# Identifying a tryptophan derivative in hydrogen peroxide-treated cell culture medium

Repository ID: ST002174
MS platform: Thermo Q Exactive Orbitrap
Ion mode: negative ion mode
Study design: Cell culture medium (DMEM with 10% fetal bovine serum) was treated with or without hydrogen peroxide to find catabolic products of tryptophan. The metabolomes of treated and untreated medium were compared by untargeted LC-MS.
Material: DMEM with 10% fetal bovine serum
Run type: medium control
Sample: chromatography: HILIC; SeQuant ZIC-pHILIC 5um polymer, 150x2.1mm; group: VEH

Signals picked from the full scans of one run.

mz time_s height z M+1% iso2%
143.0353 376 7.7e4 - - -
107.0554 376 7.3e4 - - -
91.0389 376 4.1e4 - - -
121.0522 376 3.4e4 - - -
254.1046 376 2.3e4 - - -
222.0628 376 2.1e4 - - -
281.1157 376 2.1e4 - - -
83.0377 376 2.0e4 - - -
124.9998 376 2.0e4 - - -
221.1039 376 1.9e4 - - -
247.0948 376 1.9e4 - - -
107.0156 378 4.4e4 - - -
109.0602 378 1.9e4 - - -
106.0204 379 1.8e5 - - -
235.0721 380 5.0e4 - - -
297.9726 380 3.7e4 - - -
156.9421 382 5.2e4 - - -
119.0352 382 3.6e4 - - -
110.9569 382 2.6e4 - - -
130.0499 383 1.0e5 - - -
156.9541 383 3.4e4 - - -
180.9573 383 2.8e4 - - -
190.0364 383 2.5e4 - - -
222.9145 383 2.3e4 - - -
166.0171 386 6.7e4 - - -
181.0498 387 5.3e4 - - -
310.9022 390 4.7e4 - - -
161.0461 391 1.2e5 - - -
158.0463 391 1.1e5 - - -
201.0776 391 7.6e4 - - -
143.0353 391 4.6e4 - - -
119.0352 391 3.9e4 - - -
170.0464 391 3.8e4 - - -
155.0354 391 3.6e4 - - -
223.0734 391 3.2e4 - - -
123.0302 391 3.1e4 - - -
121.0590 391 3.0e4 - - -
266.1160 391 2.7e4 - - -
199.0620 391 2.6e4 - - -
197.0827 391 2.5e4 - - -
326.1248 391 2.0e4 - - -
190.0728 393 1.5e5 - - -
106.0203 393 1.4e5 - - -
162.0776 393 1.1e5 - - -
212.0937 393 8.2e4 - - -
211.0733 393 6.3e4 - - -
94.9627 393 6.2e4 - - -
169.0511 393 4.3e4 - - -
215.0682 393 2.7e4 - - -
215.0934 393 2.5e4 - - -
137.0459 396 6.5e4 - - -
147.0303 396 4.3e4 - - -
91.0388 396 3.9e4 - - -
205.0726 396 3.2e4 - - -
159.0304 396 2.9e4 - - -
267.1001 396 2.2e4 - - -
253.0842 396 1.8e4 - - -
164.0343 397 1.6e5 - - -
111.0189 397 9.9e4 - - -
121.0284 397 5.9e4 - - -
255.0999 397 4.6e4 - - -
143.0353 397 4.5e4 - - -
242.1045 397 3.3e4 - - -
80.0243 397 3.2e4 - - -
197.0574 397 2.9e4 - - -
231.0997 397 2.8e4 - - -
251.1049 397 2.7e4 - - -
119.1512 397 2.7e4 - - -
207.0882 397 2.5e4 - - -
298.1061 397 2.5e4 - - -
250.0846 397 1.9e4 - - -
84.9501 399 1.8e5 - - -
94.9961 399 6.8e4 - - -
256.9193 399 6.4e4 - - -
258.9164 399 2.6e4 - - -
334.8970 399 2.1e4 - - -
178.0172 400 3.5e4 - - -
246.0721 401 1.6e5 - - -
106.0205 401 7.6e4 - - -
112.0223 401 5.7e4 - - -
244.0654 401 4.7e4 - - -
330.0341 401 4.4e4 - - -
245.0689 401 3.7e4 - - -
184.9672 401 3.5e4 - - -
143.0353 401 3.3e4 - - -
203.0569 401 1.9e4 - - -
94.9629 403 6.9e4 - - -
113.0256 403 6.7e4 - - -
307.0614 403 5.0e4 - - -
308.0648 403 4.3e4 - - -
143.1901 403 3.1e4 - - -
189.8754 403 2.8e4 - - -
282.0492 403 2.5e4 - - -
288.0466 403 2.0e4 - - -
243.0620 404 3.9e4 - - -
164.1083 405 7.3e4 - - -
121.0284 405 6.9e4 - - -
306.0581 405 5.4e4 - - -
292.1404 405 3.1e4 - - -
120.0444 407 1.3e5 - - -
165.0379 407 5.5e4 - - -
411.1519 407 5.1e4 - - -
174.1396 407 2.5e4 - - -
164.1095 408 6.1e4 - - -
238.0395 409 2.5e4 - - -
160.0605 411 1.9e5 - - -
147.0442 411 1.8e5 1 8 -
89.0381 411 1.2e5 - - -
351.1330 411 6.1e4 - - -
156.0745 411 4.3e4 - - -
222.0619 411 3.2e4 - - -
214.0909 411 2.9e4 - - -
270.0360 411 2.0e4 - - -
173.0947 412 1.9e5 - - -
204.0636 412 1.1e5 - - -
361.1602 412 4.5e4 - - -
339.0365 412 2.7e4 - - -
202.1079 412 2.3e4 - - -
180.0658 412 2.3e4 - - -
165.0677 412 2.2e4 - - -
94.9625 413 7.0e4 - - -
248.0539 413 4.0e4 - - -
260.0595 413 2.7e4 - - -
91.0052 413 2.1e4 - - -
360.0719 414 1.1e5 1 14 -
348.0644 414 1.1e5 - - -
416.0146 414 3.5e4 - - -
338.0009 414 3.2e4 - - -
310.0286 414 2.4e4 - - -
373.0032 414 2.4e4 - - -
340.0340 414 2.0e4 - - -
119.0352 416 2.5e4 - - -
186.0165 416 2.0e4 - - -
106.0205 417 8.8e4 - - -
87.0077 417 8.2e4 - - -
164.0818 417 5.7e4 - - -
143.0353 417 3.1e4 - - -
107.0155 417 3.0e4 - - -
107.0556 417 2.9e4 - - -
147.0302 417 2.6e4 - - -
146.0463 417 2.1e4 - - -
135.0666 418 5.9e4 - - -
88.9771 418 2.3e4 - - -
146.0448 419 3.8e4 - - -
71.0127 419 3.8e4 - - -
88.9622 419 1.9e4 - - -
337.8984 419 1.8e4 - - -
170.9961 421 7.4e4 - - -
188.0446 421 7.4e4 - - -
211.0082 421 2.8e4 - - -
117.0546 421 2.0e4 - - -
325.1845 421 1.9e4 - - -
173.9567 422 1.7e5 - - -
270.9755 422 1.5e5 - - -
310.9021 422 7.9e4 1 22 -
94.9962 422 7.7e4 - - -
103.9979 422 6.5e4 - - -
192.9974 422 5.2e4 - - -
292.8916 422 4.1e4 - - -
276.9316 422 3.7e4 - - -
286.9120 422 3.2e4 - - -
289.9857 422 2.9e4 - - -
139.0060 422 2.9e4 - - -
348.9530 422 1.9e4 - - -
194.9392 423 1.3e5 - - -
174.9540 423 1.1e5 - - -
208.9341 423 1.1e5 - - -
336.8986 423 8.2e4 - - -
162.9592 423 6.9e4 - - -
287.9897 423 6.1e4 - - -
156.9420 423 5.6e4 - - -
366.9636 423 5.0e4 - - -
140.9646 423 4.5e4 - - -
210.9311 423 4.3e4 - - -
269.9791 423 3.8e4 - - -
194.9052 423 3.6e4 - - -
228.9315 423 3.2e4 - - -
180.9573 423 2.7e4 - - -
94.9630 424 7.5e4 - - -
204.9127 424 3.3e4 - - -
234.9212 424 3.0e4 - - -
134.9595 424 2.6e4 - - -
172.9158 424 1.9e4 - - -
134.9720 426 9.0e4 - - -
188.9386 426 6.3e4 - - -
115.0197 426 5.0e4 - - -
222.9144 426 2.1e4 - - -
88.9776 427 4.5e4 - - -
156.9541 427 4.0e4 - - -
184.0621 427 3.1e4 - - -
150.9371 427 2.6e4 - - -
258.9210 428 5.4e4 - - -
161.0460 428 4.0e4 - - -
233.9239 428 3.9e4 - - -
234.9321 428 3.1e4 - - -
358.8807 428 2.9e4 - - -
174.9613 428 2.5e4 - - -
293.1759 428 2.1e4 - - -
91.0389 430 7.6e4 - - -
160.9485 430 2.4e4 - - -
